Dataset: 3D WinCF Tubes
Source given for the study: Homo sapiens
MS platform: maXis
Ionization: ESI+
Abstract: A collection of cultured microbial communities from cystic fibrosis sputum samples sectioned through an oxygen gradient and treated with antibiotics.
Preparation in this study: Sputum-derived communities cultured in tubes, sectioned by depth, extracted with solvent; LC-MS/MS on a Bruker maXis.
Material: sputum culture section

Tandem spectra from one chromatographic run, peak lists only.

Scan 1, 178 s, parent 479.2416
s [30-100%]: 286.136, 251.114, 383.186, 116.067, 155.077, 438.232, 410.244, 268.130, 336.680, 173.091, 116.094, 308.148
m [5-30%]: 91.910, 110.065, 440.223, 117.070, 268.165, 246.128

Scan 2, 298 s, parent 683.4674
s [30-100%]: 353.228
m [5-30%]: 354.239, 351.210, 599.082, 370.208, 366.907, 277.206, 459.129, 162.801, 152.038, 352.203, 431.063, 453.181, 358.104, 240.158, 347.025, 629.180, 369.195

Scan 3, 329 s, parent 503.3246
s [30-100%]: 244.168, 260.162
m [5-30%]: 245.171, 242.159, 292.179, 93.011, 132.049, 149.981, 179.107, 261.162, 228.114, 162.049, 171.115, 229.197, 397.146, 176.868, 86.093, 340.924

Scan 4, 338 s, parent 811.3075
s [30-100%]: 425.134, 426.142
m [5-30%]: 427.133, 184.071, 631.466, 303.159, 684.560, 194.898, 783.456, 424.984, 345.915, 179.051, 186.062, 499.149, 508.887, 425.371, 420.036, 511.037

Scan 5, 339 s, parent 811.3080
s [30-100%]: 425.133
m [5-30%]: 427.134, 426.139, 184.072, 261.856, 111.045, 579.920, 228.125, 628.017, 420.939, 468.844, 313.847, 129.100, 213.159, 569.004, 158.040, 577.151, 717.941

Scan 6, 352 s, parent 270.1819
s [30-100%]: 159.064, 172.072, 210.089
m [5-30%]: 270.181, 184.072, 183.064, 198.089, 211.093, 130.061, 196.071, 177.035, 158.056, 186.094, 173.083, 105.032, 149.832, 224.106, 85.884

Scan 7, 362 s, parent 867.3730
s [30-100%]: 453.166
m [5-30%]: 454.168, 455.165, 456.169
w [0-5%]: 437.187, 453.238, 438.187

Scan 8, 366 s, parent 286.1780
s [30-100%]: 184.072, 159.063, 198.087, 158.058, 183.064, 212.101, 172.073, 286.178
m [5-30%]: 185.076, 144.044, 162.054, 116.046, 129.067, 155.059, 176.072, 180.072, 199.087, 163.056

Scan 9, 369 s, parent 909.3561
s [30-100%]: 437.193
m [5-30%]: 495.147, 438.191, 499.159, 497.157, 491.125, 471.179, 492.128, 187.231, 490.152, 496.153, 500.182, 226.104, 489.120, 494.138, 494.230, 390.227, 438.278

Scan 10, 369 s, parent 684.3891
s [30-100%]: 270.183
m [5-30%]: 271.189, 268.171, 437.190, 272.179, 269.175, 438.199, 185.081, 129.100, 215.147, 216.008, 269.102, 228.021, 433.265, 457.015, 186.873, 256.964, 437.247

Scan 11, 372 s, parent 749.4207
s [30-100%]: 437.191, 438.196
m [5-30%]: 335.232, 341.978, 119.082, 513.106, 606.534, 91.050, 169.000, 411.124, 127.017, 435.930, 335.273, 196.118, 292.961, 385.326, 359.214, 425.209

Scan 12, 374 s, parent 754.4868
s [30-100%]: 437.195, 438.194
m [5-30%]: 437.243, 439.195, 191.873, 440.086, 485.226, 243.125, 239.149, 347.007, 270.173, 196.996, 599.190, 440.832, 460.157, 546.993, 219.941, 335.229

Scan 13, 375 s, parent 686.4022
s [30-100%]: 272.200, 270.182
m [5-30%]: 273.205, 271.186, 273.260, 349.014, 137.004, 549.498, 379.082, 436.146
w [0-5%]: 311.139, 272.240, 297.230, 342.979, 149.021, 183.171, 265.819, 220.144

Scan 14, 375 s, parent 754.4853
s [30-100%]: 437.189, 438.198
m [5-30%]: 439.199, 238.118, 354.288, 569.068, 175.167, 591.860, 296.011, 264.081, 465.254, 519.041, 371.166, 512.279, 516.192, 128.012, 178.050, 538.182

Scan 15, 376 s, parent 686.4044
s [30-100%]: 272.198, 273.208
m [5-30%]: 270.182, 271.189, 82.942, 120.961, 272.254, 437.191, 239.971, 591.328, 136.056, 434.148, 531.025, 549.473, 289.173, 272.235, 220.082, 632.056

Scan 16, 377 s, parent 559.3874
s [30-100%]: 288.194, 272.198
m [5-30%]: 270.183, 289.199, 273.199, 206.765, 329.186, 292.169, 271.189, 159.062, 477.103, 162.059, 270.016, 51.896, 294.195, 272.244, 277.214, 172.870

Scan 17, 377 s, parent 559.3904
s [30-100%]: 272.200, 288.194
m [5-30%]: 273.202, 289.197, 270.184, 272.247, 270.227, 94.897, 273.072, 268.206, 226.777, 128.106, 497.117, 129.132, 274.270, 498.212, 111.083, 467.950

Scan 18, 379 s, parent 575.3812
s [30-100%]: 288.192, 289.195
m [5-30%]: 207.128, 208.937, 270.177, 447.052, 386.232, 284.684, 157.012, 425.110, 437.167, 142.942, 307.210, 260.116, 359.086, 209.144, 457.218, 290.099

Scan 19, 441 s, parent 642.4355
s [30-100%]: 364.281, 301.138, 365.282
m [5-30%]: 302.142, 366.278, 184.068, 465.241, 526.289, 639.405, 133.081, 186.073, 281.123, 639.513, 200.966, 499.259, 115.042, 219.127, 283.173

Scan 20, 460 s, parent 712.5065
s [30-100%]: 523.469, 575.495, 524.480
m [5-30%]: 299.257, 111.113, 121.098, 525.472, 164.001, 258.930, 83.078, 453.361, 155.132, 237.209, 547.470, 533.237, 123.115, 410.313, 97.004

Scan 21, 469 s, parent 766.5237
s [30-100%]: 184.072, 578.515
m [5-30%]: 607.505, 608.512, 467.364, 164.005, 186.072, 507.401, 589.482, 762.586, 109.093, 320.253, 577.514, 658.647, 147.098, 625.513, 731.487, 470.378

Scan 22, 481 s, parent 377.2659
s [30-100%]: 182.081, 184.073
m [5-30%]: 209.108, 226.188, 86.088, 183.088, 195.102, 196.099, 257.096, 358.311, 320.146, 317.788, 375.252, 181.073, 278.129, 288.758, 144.829, 375.164

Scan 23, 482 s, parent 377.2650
s [30-100%]: 182.081, 275.222, 89.055, 196.098, 145.096, 231.096, 147.108, 270.140, 112.081, 232.061, 195.087, 80.046, 264.270, 222.125, 111.033, 149.108, 290.124, 123.113

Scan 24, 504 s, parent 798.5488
s [30-100%]: 184.071
m [5-30%]: 353.260, 798.555, 339.299, 655.553, 599.480, 656.572, 613.468, 613.580, 738.462, 306.948, 109.098, 137.108, 383.186, 521.284, 104.103, 315.096, 459.456

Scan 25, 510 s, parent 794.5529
s [30-100%]: 535.432, 184.072, 617.514, 618.508, 146.973, 605.541
m [5-30%]: 185.075, 635.525, 495.407, 606.551, 739.463, 267.263, 613.474, 340.289, 619.531, 737.489, 759.542, 536.435

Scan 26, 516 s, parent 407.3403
s [30-100%]: 407.339
m [5-30%]: 182.083
w [0-5%]: 183.085, 264.266, 184.068, 195.086, 199.843, 279.177, 173.024, 210.103, 161.058, 179.101, 124.998, 86.092, 169.080, 209.109, 184.095, 143.080

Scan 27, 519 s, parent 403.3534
s [30-100%]: 175.143, 184.072, 264.262, 148.075, 367.332, 173.130, 105.029, 282.277, 362.170, 185.070, 213.151, 149.095, 124.991, 137.129, 225.052, 266.266, 143.082, 188.165

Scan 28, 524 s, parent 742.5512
s [30-100%]: 184.070, 603.531, 198.973, 605.550
m [5-30%]: 263.240, 604.547, 185.076, 308.294, 683.498, 601.507, 339.292, 194.997, 739.433, 551.496, 606.551, 740.451, 599.502, 85.099

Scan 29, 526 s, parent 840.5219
s [30-100%]: 184.070
m [5-30%]: 782.567, 782.688, 578.527, 577.531, 185.073, 655.494, 676.521, 838.619, 723.485, 535.325, 694.529, 111.100, 679.446, 140.064, 204.095, 184.115, 353.342

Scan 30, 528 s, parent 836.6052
s [30-100%]: 184.070
m [5-30%]: 577.520, 146.982, 86.089, 186.074, 834.545, 836.608, 185.077, 186.096, 776.606, 339.281, 470.176, 781.593, 342.331, 578.527, 467.262, 833.689, 509.299

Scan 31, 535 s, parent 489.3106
s [30-100%]: 489.310
m [5-30%]: 70.060, 121.081, 429.285, 201.045, 99.109, 487.396, 143.063, 210.146, 201.150, 89.056, 121.059, 145.070, 394.263, 201.107, 297.223, 474.158, 109.048

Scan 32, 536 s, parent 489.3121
s [30-100%]: 489.314
m [5-30%]: 406.663, 210.184, 321.124, 107.081, 140.088, 473.437, 245.982, 171.064, 151.076, 122.064, 309.935, 357.277, 487.274
w [0-5%]: 185.054, 184.063, 363.170, 446.415

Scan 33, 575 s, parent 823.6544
s [30-100%]: 423.320, 184.070, 424.324
m [5-30%]: 639.474, 765.516, 425.328, 763.479, 441.332, 823.657, 423.435, 185.070, 524.471, 443.361, 233.167, 422.284, 764.604, 442.332, 365.301

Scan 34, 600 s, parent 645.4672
s [30-100%]: 645.474
m [5-30%]: 333.199, 227.118, 107.078, 138.062, 127.151, 125.092, 132.133, 111.117, 87.040, 210.100, 88.039, 345.183, 275.198, 349.339, 643.642, 389.217, 523.458

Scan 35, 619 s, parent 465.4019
s [30-100%]: 423.358, 326.303, 465.402, 368.350, 324.290
m [5-30%]: 381.303, 424.366, 322.345, 405.298, 331.215, 354.276, 423.418, 101.064, 81.065, 182.152, 261.072, 463.334, 463.531

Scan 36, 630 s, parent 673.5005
s [30-100%]: 673.501
m [5-30%]: 335.216, 671.484, 391.260, 223.151, 561.395, 117.070, 174.137, 136.079, 233.070, 585.535, 422.287, 533.372, 562.408, 546.391, 129.048, 291.159, 401.937

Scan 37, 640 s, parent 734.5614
s [30-100%]: 184.069
m [5-30%]: 575.507, 734.567, 185.073, 615.501, 155.095, 590.542, 124.995, 283.729, 303.216, 95.083, 512.417, 216.057, 731.603, 423.411, 353.218, 89.054, 398.378

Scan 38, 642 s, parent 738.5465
s [30-100%]: 738.546, 184.072
m [5-30%]: 599.500, 185.075, 735.459, 313.264, 600.502, 696.469, 735.551, 109.095, 641.385, 666.496, 736.508, 676.516, 146.977, 93.065, 115.110, 711.734

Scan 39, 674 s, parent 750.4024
s [30-100%]: 709.378, 711.383, 184.070, 710.376
m [5-30%]: 605.541, 607.549, 712.377, 747.487, 748.484, 435.256, 748.446, 437.382, 671.018, 121.098, 242.984, 516.356, 710.544, 328.214

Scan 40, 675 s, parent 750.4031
s [30-100%]: 709.376, 711.377, 710.379
m [5-30%]: 712.379, 634.596, 135.114, 747.480, 607.550, 87.042, 249.250, 615.507, 144.066, 103.123, 195.014, 746.594, 603.200, 81.064, 121.099

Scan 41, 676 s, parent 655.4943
s [30-100%]: 655.492
m [5-30%]: 265.268, 320.222, 200.121, 373.231, 207.127, 90.977, 121.095, 220.160, 247.248, 339.272, 604.534, 589.486, 135.112, 208.833, 238.183, 373.904, 319.228

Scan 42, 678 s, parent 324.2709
s [30-100%]: 324.272, 99.010, 112.017
m [5-30%]: 172.069, 154.060, 191.027, 281.164, 283.131, 113.030, 241.103, 87.974, 284.152, 256.020, 310.320, 160.850, 238.112, 224.142

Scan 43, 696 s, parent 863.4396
s [30-100%]: 863.439
m [5-30%]: 119.081, 427.250, 428.249, 429.255, 415.210, 842.453, 171.048, 233.034, 413.225, 129.050, 120.103, 574.327, 81.032
w [0-5%]: 133.053, 279.097, 263.110, 534.980

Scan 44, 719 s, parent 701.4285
s [30-100%]: 645.364, 184.071, 646.370
m [5-30%]: 647.372, 512.256, 648.373, 645.445, 624.405, 699.601, 698.965, 680.461, 199.201, 563.505, 646.511, 318.217, 189.160, 164.009, 174.847

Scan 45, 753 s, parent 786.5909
s [30-100%]: 184.070
m [5-30%]: 786.587, 146.976, 86.090, 185.067, 599.480, 52.909, 104.103, 227.119, 164.005, 185.093, 649.036, 123.082, 318.892, 78.886, 162.038, 578.979, 580.506

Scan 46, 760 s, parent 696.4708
s [30-100%]: 560.493, 561.492, 562.496
m [5-30%]: 694.618, 107.082, 694.458, 547.822, 596.508, 179.172, 262.824, 87.043, 162.048, 168.885, 297.208, 612.987, 310.272, 312.288, 499.368

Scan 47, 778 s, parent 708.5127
s [30-100%]: 663.452, 551.322, 607.390, 664.447, 495.263, 608.396
m [5-30%]: 552.328, 496.268, 272.955, 705.446, 706.461, 439.204, 665.467, 162.042, 289.945, 184.073, 184.097, 326.922

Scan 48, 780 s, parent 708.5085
s [30-100%]: 663.452, 551.327, 607.387, 664.454, 495.264, 608.388
m [5-30%]: 552.335, 708.511, 496.269, 665.461, 184.071, 553.328, 185.990, 551.470, 609.396, 438.707, 519.461, 706.435

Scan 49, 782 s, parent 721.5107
s [30-100%]: 685.438
m [5-30%]: 552.331, 184.073, 195.003, 542.490, 607.396, 663.453, 551.333, 608.395, 686.426, 666.491, 185.079, 686.478, 686.604, 95.080, 609.406, 121.091, 576.509

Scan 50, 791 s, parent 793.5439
s [30-100%]: 184.070, 605.548, 666.479, 606.548, 725.551
m [5-30%]: 611.454, 726.571, 735.465, 226.950, 130.094, 790.533, 544.488, 542.487, 607.550, 109.097, 267.256, 735.526, 422.258
